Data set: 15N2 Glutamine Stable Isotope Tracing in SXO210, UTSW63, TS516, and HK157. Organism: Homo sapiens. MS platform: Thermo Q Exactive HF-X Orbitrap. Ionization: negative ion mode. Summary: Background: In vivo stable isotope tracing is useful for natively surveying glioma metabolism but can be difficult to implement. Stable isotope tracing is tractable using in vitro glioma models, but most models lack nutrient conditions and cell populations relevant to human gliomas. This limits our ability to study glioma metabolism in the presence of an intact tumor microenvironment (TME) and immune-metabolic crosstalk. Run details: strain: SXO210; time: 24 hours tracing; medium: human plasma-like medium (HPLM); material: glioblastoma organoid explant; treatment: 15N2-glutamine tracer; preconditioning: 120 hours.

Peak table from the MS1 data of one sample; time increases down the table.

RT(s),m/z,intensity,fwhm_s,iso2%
85,193.054,3.9e5,6,-
85,641.427,3.8e5,19,-
85,195.102,2.4e5,11,-
85,341.160,2.3e5,18,-
85,283.247,2.1e5,9,-
86,700.529,9.1e5,17,-
86,728.560,6.9e5,19,-
86,555.272,6.9e5,19,-
86,273.134,5.0e5,26,-
86,227.165,4.6e5,18,-
86,511.304,3.2e5,24,-
86,251.059,1.9e5,10,-
87,507.272,8.0e5,15,-
87,151.040,6.7e5,12,-
87,271.170,5.7e5,18,-
87,732.495,3.5e5,14,-
87,227.038,3.4e5,10,-
87,229.144,2.5e5,19,-
87,201.150,2.1e5,15,-
87,459.755,2.0e5,9,-
87,162.893,2.0e5,40,-
87,276.111,2.0e5,14,-
87,300.490,2.0e5,58,-
89,295.182,3.2e5,7,-
90,109.942,8.1e5,151,-
90,215.165,7.4e5,12,-
90,255.306,7.3e5,9,-
90,869.555,4.3e5,18,-
90,792.595,4.3e5,34,-
90,221.131,4.0e5,15,-
90,362.197,3.9e5,27,-
90,789.576,3.3e5,6,-
90,483.273,3.2e5,20,-
90,508.276,2.4e5,16,-
90,80.965,2.3e5,26,-
90,239.096,2.1e5,11,-
90,118.992,1.6e5,6,-
90,716.580,1.5e5,15,-
91,313.181,3.1e5,16,-
91,737.535,3.0e5,41,-
91,285.207,2.8e5,32,-
91,122.023,1.8e5,10,-
93,215.129,5.0e5,23,-
93,135.045,2.4e5,26,-
93,209.049,2.2e5,6,-
93,267.160,2.2e5,17,-
93,165.015,2.1e5,7,-
93,419.317,2.1e5,15,-
94,150.002,6.5e5,15,-
94,287.002,4.1e5,11,-
94,446.273,2.1e5,9,-
94,86.025,2.0e5,12,-
95,213.149,8.4e5,16,-
95,209.154,6.3e5,16,-
95,364.213,5.2e5,23,-
95,169.123,4.9e5,18,-
95,299.186,2.9e5,41,-
95,262.075,1.8e5,12,-
96,165.058,5.7e5,17,-
96,117.929,2.6e5,50,-
96,613.396,1.7e5,18,-
96,481.257,1.6e5,9,-
96,183.102,1.5e5,7,-
97,199.043,5.5e5,10,-
97,787.597,4.5e5,25,-
97,315.196,2.7e5,20,-
97,870.558,2.4e5,16,-
97,167.108,2.1e5,10,-
98,253.144,9.5e5,28,-
98,871.570,2.7e5,9,-
98,255.160,2.7e5,14,-
98,432.288,1.3e5,7,-
99,98.396,7.2e5,14,-
99,92.727,5.5e5,18,-
99,98.508,3.4e5,15,-
99,670.518,3.3e5,20,-
99,92.839,3.0e5,18,-
99,98.620,2.8e5,15,-
99,907.534,2.8e5,14,-
99,826.561,2.7e5,26,-
99,125.900,2.4e5,17,-
99,818.534,2.1e5,23,-
99,867.595,1.9e5,15,-
99,211.097,1.8e5,9,-
99,215.092,1.6e5,11,-
99,137.910,1.5e5,30,-
99,790.581,1.4e5,7,-
100,763.561,9.1e5,34,-
100,791.592,7.8e5,43,-
100,616.471,6.7e5,32,-
100,832.513,6.7e5,24,-
100,644.503,5.1e5,36,-
100,241.144,4.6e5,24,-
100,687.544,3.8e5,34,-
100,881.519,3.6e5,16,-
100,715.576,3.2e5,37,-
100,765.568,3.0e5,40,-
100,92.951,2.8e5,20,-
100,93.175,2.7e5,17,-
100,90.285,2.5e5,22,-
